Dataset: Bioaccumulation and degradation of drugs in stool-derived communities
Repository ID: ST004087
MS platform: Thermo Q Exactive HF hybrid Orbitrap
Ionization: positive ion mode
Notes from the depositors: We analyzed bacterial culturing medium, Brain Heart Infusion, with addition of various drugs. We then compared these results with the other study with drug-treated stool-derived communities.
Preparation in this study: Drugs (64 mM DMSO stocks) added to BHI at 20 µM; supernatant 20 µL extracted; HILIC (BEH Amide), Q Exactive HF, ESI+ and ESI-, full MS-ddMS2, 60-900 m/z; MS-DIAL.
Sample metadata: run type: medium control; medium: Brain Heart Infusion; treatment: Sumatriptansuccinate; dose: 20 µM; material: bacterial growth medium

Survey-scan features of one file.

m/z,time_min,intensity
240.1343,1.12,5.3e5
230.1376,1.12,4.8e5
250.0589,1.12,4.0e5
648.3273,1.12,3.9e5
185.0710,1.12,3.8e5
235.0883,1.12,3.8e5
269.0929,1.12,3.8e5
209.1285,1.12,3.3e5
105.0661,1.13,8.3e5
213.1002,1.13,6.4e5
230.1218,1.13,5.7e5
151.0808,1.13,4.1e5
152.0706,1.14,1.5e6
176.0917,1.14,1.3e6
324.0641,1.14,1.3e6
193.0584,1.14,1.1e6
84.0448,1.14,7.8e5
248.1131,1.14,7.6e5
258.1336,1.14,6.3e5
243.1485,1.14,5.3e5
72.0449,1.14,4.7e5
281.1068,1.14,3.9e5
365.0906,1.14,3.7e5
158.0812,1.14,4.6e6
234.0849,1.14,3.4e6
153.0659,1.14,2.1e6
116.1072,1.14,9.9e5
181.0795,1.14,7.3e5
445.1807,1.14,4.2e5
136.0427,1.15,5.9e5
404.1538,1.15,5.6e5
324.1740,1.15,4.7e5
279.0832,1.15,3.9e5
355.1863,1.15,3.5e5
494.1339,1.16,5.5e5
264.0744,1.16,4.3e5
100.0396,1.16,1.5e6
129.0660,1.16,9.6e5
271.1765,1.16,6.7e5
213.0870,1.16,6.6e5
